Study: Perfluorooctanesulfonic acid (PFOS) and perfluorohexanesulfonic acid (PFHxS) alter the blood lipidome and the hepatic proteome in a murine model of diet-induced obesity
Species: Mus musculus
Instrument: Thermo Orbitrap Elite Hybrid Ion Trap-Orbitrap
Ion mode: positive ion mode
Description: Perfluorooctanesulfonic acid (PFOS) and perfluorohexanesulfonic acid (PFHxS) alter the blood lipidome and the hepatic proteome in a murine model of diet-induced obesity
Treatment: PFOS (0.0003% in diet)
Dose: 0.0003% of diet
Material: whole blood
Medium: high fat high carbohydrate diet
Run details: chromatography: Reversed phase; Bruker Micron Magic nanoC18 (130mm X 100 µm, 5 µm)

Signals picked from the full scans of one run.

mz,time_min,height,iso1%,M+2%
480.157,28.65,6.9e2,-,-
489.071,28.71,8.3e2,-,-
544.118,28.71,8.1e2,-,-
488.092,28.71,7.4e2,-,-
570.340,28.73,1.3e3,-,-
698.255,28.73,8.2e2,-,-
522.113,28.73,8.0e2,-,-
464.143,28.76,5.6e3,-,-
392.288,28.76,1.2e3,-,-
481.154,28.76,9.2e2,-,-
489.089,28.76,7.0e2,-,-
511.121,28.78,8.2e2,-,-
356.073,28.80,2.6e3,-,-
372.319,28.83,7.5e2,-,-
622.299,28.89,8.4e2,-,-
681.228,28.95,7.5e2,-,-
393.298,29.01,6.5e3,30,-
371.316,29.01,1.9e3,-,-
454.867,29.01,1.8e3,-,-
431.892,29.01,8.6e2,-,-
476.198,29.01,8.4e2,-,-
436.879,29.01,7.6e2,-,-
550.217,29.05,1.4e3,-,-
359.064,29.05,8.1e2,-,-
443.141,29.12,8.5e2,-,-
523.114,29.15,2.0e3,34,-
535.035,29.17,1.2e3,-,-
365.157,29.20,7.3e2,-,-
430.888,29.27,1.1e4,9,78
428.891,29.27,5.3e3,-,-
434.882,29.27,4.3e3,-,-
452.870,29.27,2.6e3,-,-
454.867,29.27,2.1e3,-,-
450.873,29.27,1.2e3,-,-
436.879,29.27,1.0e3,-,-
456.865,29.27,8.9e2,-,-
923.816,29.32,8.3e2,-,-
475.251,29.34,7.8e2,-,-
584.276,29.40,1.7e3,36,-
606.258,29.45,9.8e2,-,-
816.214,29.51,7.3e2,-,-
617.137,29.53,8.8e2,-,-
564.140,29.58,2.9e3,34,-
360.032,29.58,8.7e2,-,-
668.176,29.67,3.0e3,-,-
652.145,29.67,1.4e3,-,-
447.123,29.74,2.9e3,-,-
598.299,29.74,1.0e3,-,-
442.301,29.74,7.0e2,-,-
356.103,29.84,1.6e3,29,-
469.329,29.84,8.7e2,-,-
426.291,29.84,7.3e2,-,-
428.891,29.86,7.7e3,-,-
434.882,29.86,6.0e3,-,-
454.867,29.86,2.4e3,-,-
452.870,29.86,2.3e3,-,-
456.864,29.86,1.4e3,-,-
436.879,29.86,1.0e3,-,-
466.140,29.86,7.8e2,-,-
356.073,29.93,3.0e3,-,-
449.114,29.93,2.3e3,-,-
624.236,29.95,1.4e3,-,-
558.348,30.01,7.0e2,-,-
505.104,30.07,1.2e4,28,-
615.139,30.07,2.8e3,-,-
760.219,30.10,1.2e3,48,-
483.133,30.10,7.3e2,-,-
686.199,30.14,3.6e3,-,-
758.222,30.14,3.0e3,-,-
669.173,30.14,2.1e3,-,-
689.158,30.14,1.4e3,58,-
413.077,30.16,2.0e3,-,-
430.888,30.22,1.1e4,9,85
428.891,30.22,6.0e3,-,-
434.882,30.22,4.2e3,-,-
452.870,30.22,4.0e3,-,-
454.867,30.22,3.3e3,-,-
450.873,30.22,2.1e3,-,-
456.864,30.22,1.3e3,-,-
436.879,30.22,9.4e2,-,-
449.121,30.22,8.4e2,-,-
399.178,30.33,7.8e2,-,-
602.374,30.35,9.0e2,-,-
850.251,30.50,7.7e3,79,53
559.131,30.50,3.6e3,-,-
815.214,30.50,3.1e3,79,49
776.232,30.50,1.2e3,-,-
628.195,30.50,1.0e3,-,-
633.150,30.50,1.0e3,-,-
447.293,30.59,3.0e3,23,-
425.311,30.59,1.1e3,-,-
442.338,30.59,7.5e2,-,-
469.329,30.64,1.0e3,-,-
449.121,30.66,7.2e2,-,-
597.152,30.71,7.3e2,-,-
685.203,30.73,5.8e3,-,-
595.154,30.73,4.1e3,-,-
413.097,30.73,1.4e3,-,-
760.219,30.73,1.2e3,38,-
743.194,30.73,1.1e3,61,-
